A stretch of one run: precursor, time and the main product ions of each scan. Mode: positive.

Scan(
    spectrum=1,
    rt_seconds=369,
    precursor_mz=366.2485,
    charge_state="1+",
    peaks=[(97.0712,2.4),(99.0984,3.2),(101.0548,2.3),(123.1408,4.4),(125.0732,4.5),(141.1268,3.0),(143.0968,2.1),(193.1472,2.2),(251.1950,2.4),(265.0961,1.9),(292.2403,4.4),(293.2446,4.0),(296.3033,4.9),(304.2842,2.0),(306.2103,5.7),(307.2327,2.2),(308.2360,4.9),(320.1913,15.9),(321.2358,100.0),(322.2110,2.2),(324.2456,2.7),(330.2711,3.7),(331.1591,4.8),(334.1956,17.2),(335.3436,2.4),(336.3894,2.0),(348.2361,60.3),(349.2610,24.5)]
)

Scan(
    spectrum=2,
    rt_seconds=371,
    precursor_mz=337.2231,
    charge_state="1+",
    peaks=[(123.0958,1.6),(165.2157,1.2),(179.1283,1.8),(235.2585,1.1),(252.2597,1.8),(253.1792,3.5),(261.2387,1.4),(263.2210,1.4),(267.2194,1.6),(277.2067,4.5),(279.1991,4.0),(291.3445,2.3),(292.2483,8.1),(301.2329,2.5),(305.2423,13.1),(309.3250,2.6),(319.2496,29.4),(320.2601,100.0)]
)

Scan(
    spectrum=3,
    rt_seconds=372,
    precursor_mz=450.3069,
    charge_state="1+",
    peaks=[(123.0937,4.0),(157.0556,3.3),(292.2210,6.2),(320.2657,3.5),(348.3575,3.4),(355.9274,3.4),(362.3327,4.9),(363.3269,3.6),(373.2864,3.4),(374.2255,8.6),(376.3723,3.5),(387.3146,7.0),(390.4094,6.5),(391.3294,37.4),(392.2924,100.0),(393.0952,5.1),(394.0974,5.6),(399.2718,8.3),(403.4193,4.6),(405.3425,4.6),(406.2994,3.3),(414.3236,3.4),(415.3312,13.1),(418.3194,9.6),(432.3287,39.3),(433.3289,24.5),(441.2029,18.0),(441.8491,11.4)]
)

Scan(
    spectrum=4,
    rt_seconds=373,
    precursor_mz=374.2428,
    peaks=[(111.0508,6.4),(113.0685,5.4),(123.0900,5.3),(152.9929,4.5),(169.0950,6.1),(183.0942,7.0),(216.1741,4.5),(241.1852,5.0),(255.2158,8.2),(269.2113,5.3),(289.3199,5.1),(290.2076,8.0),(291.1320,48.0),(297.1365,7.5),(300.1281,11.1),(311.2429,16.0),(313.3253,4.6),(314.2299,11.5),(318.2593,9.3),(323.2542,5.8),(328.3423,5.1),(329.2487,8.4),(338.1273,11.1),(339.2762,20.0),(342.2813,12.2),(355.4293,5.9),(356.2476,60.6),(357.1977,100.0)]
)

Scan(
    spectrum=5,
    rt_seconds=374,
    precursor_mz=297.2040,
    peaks=[(102.0868,8.9),(169.1408,1.2),(181.0801,1.0),(195.1288,7.7),(196.0929,100.0),(196.8771,2.0),(209.1643,1.5),(219.2188,3.4),(223.1641,2.0),(227.1237,4.6),(233.1955,1.7),(237.2041,3.3),(239.0993,2.4),(251.2208,3.4),(253.1987,24.2),(253.9201,1.1),(261.1723,3.5),(265.1790,31.6),(269.2090,1.2),(279.2035,29.8)]
)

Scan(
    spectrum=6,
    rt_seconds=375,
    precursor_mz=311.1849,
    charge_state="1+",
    peaks=[(123.1217,7.4),(137.1360,4.1),(139.1708,3.7),(140.0984,4.4),(149.0964,5.0),(164.9881,5.0),(173.1756,5.0),(181.0879,5.4),(195.0872,5.7),(211.1906,4.8),(213.0528,4.4),(223.1457,15.8),(237.2366,12.8),(239.1934,4.1),(247.2350,3.7),(251.1326,17.3),(252.1516,3.4),(253.1539,13.7),(255.1532,8.2),(257.2722,4.1),(265.3058,10.8),(267.2225,4.9),(275.3056,13.2),(279.1772,31.3),(283.1861,3.6),(292.3374,5.0),(293.1887,100.0),(294.1875,7.1)]
)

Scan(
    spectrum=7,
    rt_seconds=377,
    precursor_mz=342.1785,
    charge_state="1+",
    peaks=[(91.0674,1.4),(155.1586,1.7),(213.0728,5.5),(214.1461,1.3),(227.2382,1.1),(240.1477,2.0),(254.1885,1.2),(257.1807,2.8),(258.0693,3.3),(265.1780,1.6),(266.2424,2.0),(267.1790,1.5),(268.1055,1.8),(269.2527,1.6),(282.2534,2.8),(283.1998,1.0),(284.2411,2.3),(286.1765,1.1),(289.0819,1.0),(296.3166,1.5),(297.2543,3.4),(298.3515,1.4),(306.1881,2.9),(307.1560,7.4),(310.2145,6.1),(324.2604,21.3),(325.1725,50.8),(342.1819,100.0)]
)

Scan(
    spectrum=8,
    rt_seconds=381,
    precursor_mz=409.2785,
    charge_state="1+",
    peaks=[(123.0793,1.0),(277.1516,1.7),(292.1701,31.3),(293.1816,26.7),(306.1725,1.7),(321.2822,1.2),(332.2250,7.1),(333.2407,8.0),(335.2749,2.1),(349.1983,4.2),(351.1955,2.6),(360.3812,3.3),(361.3372,5.8),(362.2593,2.0),(363.2770,1.4),(364.3095,1.5),(373.2589,1.4),(377.3001,2.8),(390.3153,2.5),(391.3751,15.4),(392.2701,100.0),(393.1414,2.0)]
)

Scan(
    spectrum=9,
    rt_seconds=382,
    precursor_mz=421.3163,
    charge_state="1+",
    peaks=[(88.0550,46.7),(102.0670,16.6),(193.0961,5.1),(289.1905,4.0),(291.2339,5.5),(293.2769,4.3),(307.2814,5.5),(319.1611,4.9),(320.2125,6.3),(333.0643,4.2),(334.2186,58.6),(343.2909,4.3),(345.2957,7.8),(347.2906,6.5),(348.3004,6.9),(349.3441,3.7),(357.2854,5.0),(361.2386,46.9),(362.2197,5.2),(363.2375,25.2),(375.3693,12.4),(376.2753,27.9),(385.2730,14.4),(386.2711,41.7),(389.2898,26.0),(402.4453,5.5),(403.2475,100.0),(404.2196,43.6)]
)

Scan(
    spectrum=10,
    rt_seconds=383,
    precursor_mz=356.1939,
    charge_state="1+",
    peaks=[(267.1915,0.7),(271.1042,0.9),(272.0964,3.8),(273.0798,1.1),(282.0809,1.3),(286.0096,1.3),(299.1849,0.7),(300.1681,1.2),(338.1447,1.4),(356.1902,100.0)]
)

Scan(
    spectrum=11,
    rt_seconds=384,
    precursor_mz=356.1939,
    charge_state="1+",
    peaks=[(211.1630,4.9),(251.2131,4.1),(254.2591,8.9),(255.2667,6.4),(258.1412,18.9),(268.2585,4.0),(272.2641,7.6),(279.2435,4.1),(280.1900,4.2),(282.2446,4.7),(283.1685,4.3),(293.2021,5.1),(295.2504,5.2),(296.1703,13.6),(297.2526,5.2),(298.2834,10.5),(299.2689,4.3),(300.2550,15.5),(309.2932,6.9),(310.2469,8.2),(311.1842,6.4),(320.3735,6.3),(321.2252,18.5),(324.2959,16.7),(326.2286,3.9),(337.3803,8.9),(338.2471,67.9),(339.1824,100.0)]
)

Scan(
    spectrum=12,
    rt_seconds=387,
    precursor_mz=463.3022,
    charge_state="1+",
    peaks=[(122.9997,7.1),(137.1038,6.1),(156.9727,26.0),(215.0224,8.7),(285.2755,6.7),(295.0073,8.0),(305.1695,22.5),(327.0981,7.1),(335.2494,8.3),(343.2642,7.9),(349.3535,6.3),(353.2501,18.0),(361.2953,6.5),(369.1418,100.0),(375.3205,7.5),(376.2894,8.0),(386.3340,9.1),(387.2732,69.7),(389.2793,13.1),(403.2451,21.1),(405.3384,79.8),(418.3811,6.8),(427.3647,7.2),(428.3009,8.0),(431.2283,20.4),(444.3665,13.2),(445.3330,93.2),(446.1892,80.7)]
)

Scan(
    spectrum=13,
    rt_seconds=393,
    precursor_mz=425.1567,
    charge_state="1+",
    peaks=[(117.0719,2.2),(175.1627,3.5),(233.1748,3.5),(237.1840,1.8),(251.1906,3.5),(267.1853,2.0),(277.2823,2.4),(285.1679,4.9),(291.2052,2.7),(293.2717,4.4),(295.1868,2.2),(307.2903,2.0),(309.1865,4.7),(337.3315,1.9),(351.3269,5.1),(353.3472,2.3),(354.2992,5.6),(355.3101,1.9),(365.2870,9.0),(367.2914,4.0),(379.2931,3.9),(389.3197,2.5),(390.2882,12.5),(393.2756,4.2),(406.3362,3.4),(407.3316,15.4),(408.2990,100.0),(408.9513,4.7)]
)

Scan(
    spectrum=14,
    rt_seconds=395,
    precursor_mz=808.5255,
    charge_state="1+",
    peaks=[(199.0441,18.9),(225.1266,3.5),(243.0888,2.7),(269.0972,1.2),(287.1825,1.6),(313.1438,1.4),(331.2065,9.1),(357.2519,2.3),(375.1891,4.2),(401.3545,1.3),(419.2544,1.7),(445.3177,2.5),(463.3426,2.7),(489.2914,2.3),(507.4458,1.8),(533.4233,2.2),(551.3370,3.6),(577.3508,2.4),(595.4205,1.7),(621.4532,5.8),(639.4099,7.0),(641.4456,1.4),(665.4786,2.1),(683.4799,1.5),(709.4459,10.8),(726.2043,2.3),(727.4865,100.0),(728.4958,1.9)]
)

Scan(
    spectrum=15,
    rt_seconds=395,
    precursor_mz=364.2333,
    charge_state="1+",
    peaks=[(123.1163,1.3),(140.1430,30.9),(164.1063,1.3),(263.1753,2.5),(272.1756,1.2),(277.1912,1.0),(280.1646,3.7),(292.2009,10.0),(304.2018,2.5),(317.2077,1.1),(328.2390,1.3),(346.2477,100.0)]
)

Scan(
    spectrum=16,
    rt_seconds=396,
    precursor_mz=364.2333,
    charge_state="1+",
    peaks=[(88.0776,21.6),(99.1206,1.8),(123.1090,1.0),(140.1167,3.9),(157.1292,1.4),(248.2440,1.4),(264.2853,1.2),(277.2973,2.0),(280.2160,4.1),(292.2362,11.8),(301.2541,1.0),(304.3032,2.1),(305.2438,1.2),(306.1828,3.5),(317.2074,1.2),(318.3169,1.6),(322.2827,1.4),(328.3652,1.1),(329.2939,2.7),(332.2945,3.0),(345.3366,2.3),(346.2864,100.0),(347.1362,8.4)]
)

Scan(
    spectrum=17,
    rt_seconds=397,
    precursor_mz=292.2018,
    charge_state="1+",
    peaks=[(164.1541,7.8),(178.1670,3.5),(190.1140,2.6),(204.1702,2.7),(208.1568,5.6),(209.1815,36.3),(215.2747,2.9),(216.1446,5.2),(218.2558,6.4),(219.2564,2.7),(220.1952,3.8),(221.1783,4.6),(222.1544,4.9),(231.1790,2.8),(232.2183,5.6),(233.2208,6.8),(234.2024,11.7),(235.2214,3.7),(236.2338,4.4),(246.2739,6.3),(247.2984,2.7),(248.2415,7.1),(256.2545,10.0),(257.1541,3.7),(260.1912,16.1),(273.3129,9.8),(274.2014,100.0),(275.2151,25.8)]
)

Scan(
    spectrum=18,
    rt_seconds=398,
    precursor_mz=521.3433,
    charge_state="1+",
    peaks=[(123.0464,13.9),(156.9743,9.9),(181.1188,28.0),(215.1366,65.2),(255.2437,6.0),(295.2210,11.2),(309.2407,7.3),(339.2881,50.0),(349.0185,4.6),(409.2773,19.5),(411.3073,10.1),(423.3141,5.2),(427.3824,20.7),(433.2576,4.5),(443.9805,10.0),(445.2748,100.0),(447.4406,4.7),(461.2624,19.4),(463.3157,96.7),(480.9771,11.1),(485.4527,9.0),(487.3880,5.0),(489.3551,51.1),(491.4731,4.6),(503.3889,41.8),(504.4634,19.2),(512.3353,4.3),(521.3477,27.8)]
)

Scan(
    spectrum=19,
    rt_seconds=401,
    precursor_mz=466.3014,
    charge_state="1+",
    peaks=[(123.1128,5.2),(292.1909,4.9),(293.2106,3.3),(364.3348,4.3),(369.3066,4.0),(378.3187,12.8),(379.2642,9.0),(381.2942,3.6),(390.3787,6.7),(392.3314,16.5),(393.1775,12.9),(403.2924,4.4),(405.3038,4.3),(406.2734,13.7),(407.2969,13.2),(408.2732,49.0),(409.1460,3.2),(410.1086,3.4),(418.3221,3.1),(419.3432,44.6),(420.4195,7.2),(421.3074,3.7),(431.2185,10.6),(434.2375,13.5),(447.4084,8.1),(448.2870,100.0),(449.2500,42.3),(457.3857,3.2)]
)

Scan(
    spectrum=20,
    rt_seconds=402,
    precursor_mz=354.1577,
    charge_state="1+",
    peaks=[(164.0450,1.4),(204.1245,1.0),(222.1206,3.5),(238.1324,1.0),(241.1187,3.1),(253.1320,0.9),(256.0770,1.5),(258.2389,1.0),(270.1699,1.3),(271.1383,1.3),(276.3154,0.8),(278.2088,0.9),(280.1604,2.2),(293.2428,0.9),(294.1989,1.7),(295.1647,1.9),(296.2820,2.4),(300.1273,0.8),(309.2979,0.9),(318.2112,3.2),(319.1231,1.8),(320.3043,1.0),(321.2383,1.2),(322.1621,3.2),(335.2630,4.8),(336.2065,23.4),(337.2334,6.1),(354.1623,100.0)]
)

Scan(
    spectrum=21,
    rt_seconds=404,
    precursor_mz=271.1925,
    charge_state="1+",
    peaks=[(113.0858,5.5),(123.0227,3.4),(125.1581,3.0),(137.0272,6.1),(138.1385,3.3),(155.0718,3.5),(156.1203,7.0),(165.1377,3.6),(171.1228,5.3),(179.1369,2.5),(183.1905,16.4),(195.0670,17.4),(197.1140,9.4),(207.2115,2.6),(209.1910,3.1),(211.1610,10.4),(213.1431,7.5),(215.0881,8.6),(217.1687,6.3),(225.1414,26.9),(226.1251,7.0),(229.2301,10.9),(233.2340,3.1),(235.1225,22.0),(239.1289,4.9),(243.0791,13.5),(253.1356,100.0),(254.1841,98.1)]
)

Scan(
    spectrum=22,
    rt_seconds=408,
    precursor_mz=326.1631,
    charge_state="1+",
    peaks=[(123.0964,5.9),(137.1383,6.1),(140.1007,6.2),(154.0442,4.3),(172.2179,5.5),(177.1601,4.3),(179.1437,4.9),(182.1926,5.6),(194.2092,4.4),(224.1052,6.3),(242.0926,4.3),(243.0729,45.6),(252.1807,8.4),(254.2520,4.7),(266.2310,10.8),(267.1806,7.6),(268.1755,11.8),(270.2477,6.2),(280.2173,8.5),(281.2571,23.6),(284.2887,7.5),(290.1700,9.9),(291.2348,13.2),(294.2108,17.9),(298.3014,11.0),(308.1942,100.0),(309.2206,59.6),(311.2397,5.9)]
)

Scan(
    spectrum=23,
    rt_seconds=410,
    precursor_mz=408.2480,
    peaks=[(143.0520,3.8),(292.1938,100.0),(293.0348,2.4),(304.2131,1.7),(305.1898,5.1),(306.1434,3.5),(308.2177,9.6),(332.2503,25.8),(360.2643,14.0),(361.2388,5.3),(362.1971,2.1),(363.3153,1.2),(372.2959,1.1),(373.2775,2.5),(376.3172,1.7),(389.3025,2.3),(390.2575,8.5),(391.2280,7.1)]
)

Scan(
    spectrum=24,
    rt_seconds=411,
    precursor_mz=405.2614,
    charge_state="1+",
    peaks=[(109.1008,3.8),(111.0801,2.5),(121.1007,2.8),(123.0799,6.7),(123.1166,3.6),(137.0961,3.3),(138.1276,2.9),(139.0736,2.7),(140.1428,5.7),(149.0599,5.1),(163.0717,2.4),(167.1045,2.6),(179.0704,3.4),(179.1058,2.6),(251.1593,2.5),(304.0611,6.1),(304.2014,5.7),(329.1346,3.5),(360.1225,22.7),(360.2270,32.4),(361.1550,2.4),(373.1288,2.3),(374.0942,19.4),(374.2449,2.9),(375.0949,8.7),(388.1174,100.0),(389.1175,9.0),(390.1190,2.8)]
)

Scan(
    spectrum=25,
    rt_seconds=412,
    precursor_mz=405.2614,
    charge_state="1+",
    peaks=[(123.0967,1.6),(215.1180,1.2),(219.1279,1.6),(265.1765,1.4),(287.1805,1.2),(303.1512,1.9),(304.0974,1.5),(317.2092,1.2),(323.2417,1.2),(329.2201,3.5),(331.2132,2.2),(341.2140,1.2),(345.1555,5.4),(346.2687,2.0),(347.1858,10.9),(349.1802,2.2),(359.3044,4.1),(360.1975,31.2),(361.2483,1.3),(363.2787,1.6),(369.3423,3.5),(370.2631,2.1),(373.1844,8.3),(375.1612,1.5),(386.3437,4.8),(387.3134,31.4),(388.1673,100.0),(389.0096,1.9)]
)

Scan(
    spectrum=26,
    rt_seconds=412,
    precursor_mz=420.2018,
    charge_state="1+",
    peaks=[(97.0647,11.7),(99.0439,13.9),(101.0596,29.4),(109.1009,6.7),(111.0804,5.7),(113.0594,11.7),(115.0754,11.8),(123.0803,9.8),(137.0932,5.2),(144.1373,8.3),(155.0539,5.1),(158.8940,5.8),(183.8847,5.6),(292.2010,54.9),(304.2015,5.9),(313.3660,5.8),(318.1791,20.3),(336.1519,10.2),(336.1941,7.5),(337.1705,12.3),(339.3933,6.1),(344.2331,14.8),(346.2489,8.7),(357.2379,6.0),(374.2411,60.9),(375.2466,100.0),(402.2309,11.9),(402.2629,11.3)]
)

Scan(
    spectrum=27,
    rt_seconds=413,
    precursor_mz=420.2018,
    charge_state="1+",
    peaks=[(123.0736,5.0),(127.0915,4.4),(283.1272,13.2),(290.2665,3.4),(292.2193,19.7),(317.2397,6.2),(318.2853,18.4),(319.2206,5.7),(336.2993,8.1),(342.9203,3.8),(344.2694,12.6),(346.3020,4.7),(360.3134,5.9),(361.3260,5.1),(362.2133,16.1),(369.2390,8.7),(371.0979,5.1),(374.3337,18.3),(375.3316,29.6),(376.3616,4.7),(384.2910,6.0),(385.3377,16.9),(388.3170,10.9),(392.3740,5.7),(401.3014,11.4),(402.3310,63.1),(403.1982,100.0),(404.1324,5.1)]
)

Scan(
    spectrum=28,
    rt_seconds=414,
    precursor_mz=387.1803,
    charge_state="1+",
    peaks=[(97.0340,4.1),(105.0700,100.0),(108.9747,2.6),(119.0266,6.9),(126.9756,19.2),(136.9815,3.0),(144.9758,6.6),(203.0534,2.8),(214.9982,1.9),(233.0249,9.9),(245.0529,6.2),(263.0643,26.6),(265.0865,15.0),(281.0533,76.2),(281.7455,2.4),(283.0277,1.5),(368.2594,1.1),(369.1844,9.2),(370.2303,1.5)]
)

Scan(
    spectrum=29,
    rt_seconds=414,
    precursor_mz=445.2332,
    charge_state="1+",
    peaks=[(105.0691,10.3),(106.8909,7.4),(123.0402,7.9),(139.0724,8.1),(181.0815,13.4),(187.1811,6.4),(195.1372,100.0),(196.1402,30.6),(197.1135,14.5),(221.1492,9.7),(233.1503,16.4),(239.1259,13.5),(245.1495,12.6),(255.1196,19.2),(255.1557,8.2),(269.1330,10.6),(284.2687,6.5),(290.1317,6.6),(295.1891,95.9),(296.1926,53.6),(313.1585,9.5),(313.1973,7.7),(315.7276,6.6),(329.1578,11.7),(329.1892,14.4),(341.0158,13.2),(359.0264,20.7),(413.1339,11.7)]
)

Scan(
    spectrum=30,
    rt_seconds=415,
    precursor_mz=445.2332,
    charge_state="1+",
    peaks=[(195.1626,8.9),(197.1869,5.6),(237.2883,5.7),(239.0318,7.5),(253.1603,8.7),(255.1408,13.2),(269.1382,4.7),(295.1217,98.6),(296.1792,30.6),(312.3635,4.7),(313.2015,4.7),(329.2411,17.7),(341.0706,4.4),(357.2557,7.9),(371.3469,10.9),(377.3546,4.8),(384.3892,4.1),(385.2610,5.9),(386.2889,8.5),(398.3282,3.7),(407.3788,3.4),(410.3378,4.0),(413.3820,10.4),(415.3580,3.9),(426.2563,4.3),(427.3233,27.2),(428.3727,12.5),(429.1081,100.0)]
)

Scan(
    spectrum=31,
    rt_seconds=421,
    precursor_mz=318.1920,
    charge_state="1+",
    peaks=[(95.1321,7.1),(101.1166,4.1),(107.0867,4.4),(111.1018,14.7),(113.0126,30.3),(125.1108,9.8),(127.1327,14.5),(153.1486,7.9),(157.1342,6.5),(167.0822,6.3),(169.1225,9.5),(171.0288,27.6),(225.2791,4.5),(227.2261,4.4),(234.2537,4.0),(235.1941,5.4),(251.2199,7.2),(255.2082,8.6),(258.2835,6.7),(260.3070,9.3),(262.2939,6.0),(271.8000,5.7),(283.2382,17.4),(286.3158,6.9),(290.2690,4.9),(299.2946,11.1),(300.2453,61.3),(301.2775,100.0)]
)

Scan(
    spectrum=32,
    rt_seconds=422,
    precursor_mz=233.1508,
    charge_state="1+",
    peaks=[(111.0109,9.8),(119.1467,3.2),(123.1659,5.5),(126.1552,1.9),(134.0970,1.7),(135.1320,5.2),(137.1288,4.8),(147.0871,5.8),(149.0389,11.8),(151.0667,4.8),(157.1550,5.7),(159.1186,4.3),(161.1106,6.0),(163.0650,5.7),(169.0562,10.2),(170.1625,6.5),(171.1346,2.2),(173.0958,14.3),(175.1043,17.3),(177.1006,5.9),(187.1982,28.0),(189.1263,17.8),(191.0703,20.6),(201.0400,3.4),(203.2523,1.7),(205.0402,41.5),(215.0361,100.0),(215.8665,9.3)]
)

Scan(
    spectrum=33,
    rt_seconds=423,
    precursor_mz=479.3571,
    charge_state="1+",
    peaks=[(123.0541,2.8),(273.2004,5.0),(292.2451,6.2),(331.2942,3.6),(349.3496,2.9),(367.3106,3.9),(378.4051,4.2),(385.3179,7.6),(388.3045,8.8),(391.4227,4.5),(392.2984,46.3),(402.7607,4.4),(403.3821,8.7),(405.3309,3.1),(416.3736,3.0),(419.3551,16.0),(420.4988,6.5),(421.3022,38.9),(433.3799,4.3),(434.2952,4.8),(443.2336,4.9),(444.3704,14.2),(447.3661,15.0),(460.4293,2.8),(461.3333,39.2),(462.3471,100.0),(463.3553,3.9),(471.0973,4.7)]
)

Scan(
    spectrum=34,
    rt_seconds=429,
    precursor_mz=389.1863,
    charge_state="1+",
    peaks=[(105.0582,100.0),(106.0785,57.5),(107.0776,14.4),(119.1590,6.3),(127.0575,15.8),(128.0470,10.9),(129.0573,6.5),(232.9833,5.1),(234.1424,4.8),(235.1152,6.5),(247.1418,5.5),(263.0703,7.0),(264.1081,17.2),(265.1090,24.0),(266.0942,8.5),(267.1266,16.7),(271.2104,8.6),(281.1584,12.7),(282.1460,35.8),(283.1513,64.4),(288.2204,5.3),(329.2402,10.4),(333.2435,51.1),(353.3123,5.2),(357.2862,9.1),(370.2865,9.7),(371.2554,37.9),(372.2829,10.6)]
)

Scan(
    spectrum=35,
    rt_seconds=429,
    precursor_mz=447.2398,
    peaks=[(90.0605,3.6),(105.0697,15.4),(106.0727,5.0),(121.0643,3.6),(145.1635,3.0),(181.0229,100.0),(195.0976,6.5),(216.1230,4.5),(217.1251,7.1),(232.1170,6.5),(233.1163,3.8),(233.1509,4.2),(241.1396,4.0),(255.1217,6.3),(255.1563,5.5),(259.1071,3.1),(277.1780,6.7),(289.1036,94.2),(296.1131,3.2),(297.1956,3.1),(347.1021,3.4),(368.2856,4.4),(369.1401,3.1),(387.2082,7.2),(400.1941,40.3),(402.2373,38.7),(415.1383,5.8),(447.2333,47.5)]
)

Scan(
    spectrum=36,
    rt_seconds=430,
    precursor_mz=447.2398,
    peaks=[(171.2079,15.7),(181.0840,18.6),(255.2332,14.3),(267.2153,12.1),(289.1336,78.0),(297.2656,16.2),(309.2935,10.6),(311.2034,12.9),(315.2269,12.6),(345.2974,12.6),(360.3696,15.6),(370.3158,11.0),(371.3199,13.8),(373.3458,16.2),(376.3272,12.8),(383.3766,12.2),(387.2498,77.4),(388.2332,100.0),(389.3074,53.1),(399.2938,27.2),(400.3159,26.6),(402.3340,40.4),(411.3593,10.5),(415.3488,24.2),(428.3934,22.9),(429.2985,84.7),(430.2886,35.6),(431.1746,93.5)]
)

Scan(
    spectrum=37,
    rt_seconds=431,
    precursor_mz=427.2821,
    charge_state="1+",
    peaks=[(123.0492,2.8),(140.0669,10.7),(185.1402,2.6),(197.1656,1.6),(235.1956,2.2),(251.1886,1.7),(255.1319,3.4),(258.1320,45.3),(269.1238,10.8),(279.2483,3.1),(287.1996,3.0),(292.1732,6.4),(295.1811,6.6),(297.2357,2.3),(311.1432,1.9),(315.2399,6.2),(339.2384,2.6),(353.1957,5.6),(367.2436,9.1),(369.2274,2.2),(380.3076,100.0),(381.1721,3.4),(382.2302,2.3),(391.2473,1.9),(395.2342,5.3),(408.3178,1.9),(409.3231,12.1),(410.2697,18.3)]
)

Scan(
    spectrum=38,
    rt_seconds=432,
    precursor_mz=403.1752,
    peaks=[(188.2311,3.2),(255.2120,8.6),(265.1932,8.4),(266.1902,7.1),(267.1722,14.4),(269.1941,4.3),(271.2482,8.6),(283.2057,18.6),(287.2212,3.4),(295.2226,3.3),(298.2207,5.4),(311.2444,3.5),(327.3015,3.7),(329.1727,13.2),(340.3661,4.5),(343.3126,9.2),(345.3263,13.1),(347.2868,8.7),(357.3498,3.4),(358.2942,4.1),(359.3427,3.3),(367.3708,4.0),(368.2929,5.2),(371.3125,15.9),(375.2137,3.2),(384.3874,17.1),(385.2433,100.0),(386.1824,57.4)]
)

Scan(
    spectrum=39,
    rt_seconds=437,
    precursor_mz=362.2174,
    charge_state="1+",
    peaks=[(97.1007,8.7),(99.0693,13.0),(101.0833,4.6),(111.0895,6.4),(113.0860,9.7),(115.0741,7.4),(123.1529,8.4),(155.1511,3.0),(157.0695,11.0),(169.1280,10.1),(181.1174,4.7),(215.1298,5.1),(232.2038,4.0),(278.2174,5.0),(279.1770,12.3),(288.0982,3.4),(292.2899,3.3),(295.2503,4.9),(299.2998,3.1),(302.3169,4.9),(304.3491,2.6),(320.2260,5.0),(327.3134,10.6),(330.2995,8.8),(343.3908,7.2),(344.3370,51.2),(345.2627,100.0),(346.1171,2.7)]
)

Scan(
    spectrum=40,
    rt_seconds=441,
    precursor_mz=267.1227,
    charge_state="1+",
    peaks=[(105.0599,8.1),(113.0415,4.6),(119.0202,9.3),(121.0184,22.3),(123.0520,5.9),(129.0034,7.0),(131.0886,4.2),(137.0283,4.0),(139.1769,2.4),(146.9957,11.5),(163.0749,2.1),(165.0731,5.5),(169.0848,11.4),(175.1411,1.8),(183.0684,2.8),(191.1577,2.0),(193.0506,2.4),(203.2186,3.4),(207.1346,2.7),(209.1030,7.8),(211.1605,4.9),(213.1107,3.6),(221.2088,5.6),(225.1629,2.3),(231.1349,11.2),(235.1599,2.8),(239.2372,2.8),(249.1375,100.0)]
)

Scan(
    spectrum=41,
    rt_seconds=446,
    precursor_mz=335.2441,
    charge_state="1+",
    peaks=[(123.0701,5.2),(149.0842,4.4),(179.1843,3.4),(191.1622,3.8),(195.1932,3.4),(197.1064,3.4),(205.1877,3.3),(221.1649,4.2),(223.1309,3.9),(233.1971,19.9),(250.1917,12.6),(251.1602,53.9),(252.1072,6.6),(259.2323,4.3),(261.2560,6.2),(263.2738,3.4),(275.2527,8.0),(277.2332,21.8),(279.2881,4.6),(285.2285,3.5),(289.2553,7.4),(293.2045,24.2),(299.2462,15.7),(303.2478,14.3),(305.3244,6.0),(307.2511,15.8),(317.2284,100.0),(318.2538,5.6)]
)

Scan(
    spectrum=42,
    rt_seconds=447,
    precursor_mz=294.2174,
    peaks=[(121.1304,3.0),(139.0301,2.7),(164.0990,51.1),(176.1366,12.1),(180.1491,3.4),(181.1963,3.0),(182.1035,54.7),(182.8646,3.5),(190.2056,2.9),(192.2088,9.3),(194.1510,2.7),(198.2008,3.2),(204.2207,2.4),(206.2267,11.1),(217.2328,3.1),(219.2339,3.3),(224.0652,2.6),(233.2149,3.4),(236.2702,5.1),(238.2169,36.7),(240.2653,5.8),(248.2577,2.5),(258.2791,16.9),(259.2767,4.1),(262.2599,22.5),(266.3042,6.7),(276.1921,100.0),(277.2043,34.1)]
)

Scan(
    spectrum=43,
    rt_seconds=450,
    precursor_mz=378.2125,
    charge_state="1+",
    peaks=[(123.0800,14.0),(140.1431,85.4),(149.0587,13.4),(164.1070,17.4),(208.1685,14.9),(239.1967,67.2),(248.1274,25.6),(265.2152,17.1),(266.2099,15.3),(277.1901,34.9),(292.2009,64.3),(294.1361,33.0),(294.1844,46.9),(303.1894,36.6),(304.2026,19.4),(332.1841,15.1),(359.2519,24.2),(360.2608,100.0)]
)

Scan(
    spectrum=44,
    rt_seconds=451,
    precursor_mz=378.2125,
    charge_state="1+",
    peaks=[(97.0715,7.4),(99.0466,7.1),(101.0027,5.1),(111.0839,5.1),(113.1068,8.1),(115.0595,10.5),(122.9706,5.4),(137.0419,4.3),(140.1208,4.9),(141.0930,6.0),(239.2148,10.5),(248.2062,10.4),(266.1747,5.8),(276.0386,7.0),(277.2538,10.2),(292.1992,13.3),(294.2338,26.3),(304.2407,6.9),(318.2223,5.2),(320.2246,6.3),(332.2965,13.8),(333.2265,4.1),(342.3666,5.0),(343.2174,6.6),(346.2635,16.3),(350.2935,5.3),(360.2785,100.0),(361.1594,98.0)]
)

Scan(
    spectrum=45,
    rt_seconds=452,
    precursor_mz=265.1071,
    peaks=[(109.1254,4.7),(111.0922,5.8),(119.0286,26.6),(123.1506,6.0),(127.1014,4.1),(129.0297,43.3),(137.0566,13.8),(149.0042,8.9),(150.0311,6.5),(151.1119,6.1),(177.1993,4.0),(189.2016,7.7),(190.1574,4.7),(191.0879,10.0),(195.1787,3.4),(201.2054,6.6),(205.1389,10.5),(207.1335,9.6),(209.0865,5.8),(219.1164,15.3),(221.1723,3.5),(223.2232,6.7),(229.2759,17.6),(233.1102,11.0),(236.1675,6.0),(237.2226,7.3),(246.1694,11.6),(247.1543,100.0)]
)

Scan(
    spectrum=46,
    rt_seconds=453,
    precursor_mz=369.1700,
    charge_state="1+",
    peaks=[(103.0583,2.2),(105.0700,100.0),(111.0287,2.3),(113.0875,1.8),(119.0146,4.4),(121.0518,2.0),(173.1435,2.1),(185.0888,4.8),(197.1583,3.8),(203.1462,3.1),(215.1609,1.6),(225.0480,1.8),(233.1595,11.5),(249.1527,24.9),(263.1319,10.1),(277.2788,1.6),(281.2686,1.3),(293.3134,1.8),(295.2455,2.9),(309.2397,8.7),(311.3046,2.4),(323.2389,1.6),(327.1328,2.3),(333.2870,2.3),(337.2665,3.7),(350.3080,1.8),(351.2592,14.8),(352.2508,1.8)]
)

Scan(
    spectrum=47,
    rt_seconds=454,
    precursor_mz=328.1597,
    peaks=[(154.1074,5.7),(155.0563,3.8),(172.2070,4.0),(179.1502,11.2),(196.1393,3.8),(212.2300,6.0),(226.2760,4.6),(228.1823,4.7),(230.2686,8.6),(245.0820,15.3),(246.1974,6.3),(249.2636,4.5),(251.0626,3.7),(252.1270,22.2),(254.2887,4.4),(256.1747,14.6),(265.2648,7.3),(270.3320,13.4),(272.2448,6.1),(282.2457,8.5),(286.2697,3.1),(292.3041,8.1),(293.2419,24.8),(294.2267,6.1),(296.2886,15.9),(310.2802,91.7),(311.1974,100.0),(312.3773,3.3)]
)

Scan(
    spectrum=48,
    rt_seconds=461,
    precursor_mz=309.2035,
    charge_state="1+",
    peaks=[(109.0569,3.3),(123.1565,6.2),(163.1425,3.2),(179.1711,3.5),(181.1372,4.2),(193.1661,3.6),(195.1361,5.7),(209.2045,6.1),(211.0672,3.6),(221.1411,4.5),(225.2366,4.0),(233.2230,8.1),(235.2271,5.0),(237.1758,5.2),(239.1258,14.3),(245.2489,3.0),(249.1434,7.6),(251.1569,17.6),(253.1381,3.8),(263.2056,11.2),(265.2691,3.9),(267.2315,8.9),(273.2016,12.6),(277.1895,55.4),(281.2786,4.3),(290.3017,3.6),(291.2276,100.0),(292.2419,4.9)]
)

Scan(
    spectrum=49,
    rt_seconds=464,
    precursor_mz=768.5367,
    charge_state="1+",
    peaks=[(273.2368,12.6),(378.3259,10.7),(383.1094,9.3),(390.2801,15.5),(393.4309,33.9),(430.0951,17.5),(483.2742,11.3),(516.3503,11.8),(578.2902,15.7),(627.8142,30.2),(634.5565,9.0),(635.5214,10.7),(654.4125,13.1),(663.6146,11.3),(668.3918,10.0),(694.4896,14.5),(708.5139,14.0),(709.5007,14.0),(710.4580,11.7),(719.2354,14.9),(722.1011,10.7),(732.4403,12.4),(733.5204,34.8),(736.4005,24.3),(737.4320,15.8),(750.5358,49.3),(751.5350,100.0),(755.3208,10.2)]
)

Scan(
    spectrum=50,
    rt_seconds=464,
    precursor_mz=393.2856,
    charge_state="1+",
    peaks=[(166.9845,3.5),(233.1434,3.1),(273.2643,3.2),(277.9652,3.1),(308.1975,8.5),(310.1745,8.1),(322.9768,2.7),(356.1087,3.0),(358.2313,3.2),(376.2513,4.8),(376.6686,3.2),(377.2611,100.0)]
)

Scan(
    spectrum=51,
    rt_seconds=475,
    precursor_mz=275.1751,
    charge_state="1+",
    peaks=[(115.0975,2.3),(123.0677,2.5),(137.0951,3.2),(149.0515,11.7),(153.1548,10.1),(161.1574,1.8),(175.1803,2.0),(177.1533,2.1),(187.2124,3.9),(189.0765,3.0),(200.0966,2.1),(201.2127,7.1),(203.1285,6.0),(205.1731,3.2),(207.1808,2.2),(215.1307,12.7),(217.1151,17.6),(218.1546,9.1),(219.1375,100.0),(229.1825,8.4),(231.2421,4.5),(233.2284,15.3),(239.2977,4.1),(240.2327,2.0),(243.2348,4.2),(247.2167,22.6),(257.1903,63.9),(258.1457,8.4)]
)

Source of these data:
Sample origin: Homo sapiens
Mass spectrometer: LTQ Orbitrap Velos
Material: primary lung fibroblasts
Time: 36 h
Method: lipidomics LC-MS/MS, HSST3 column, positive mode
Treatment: icMERS-CoV infection
Project: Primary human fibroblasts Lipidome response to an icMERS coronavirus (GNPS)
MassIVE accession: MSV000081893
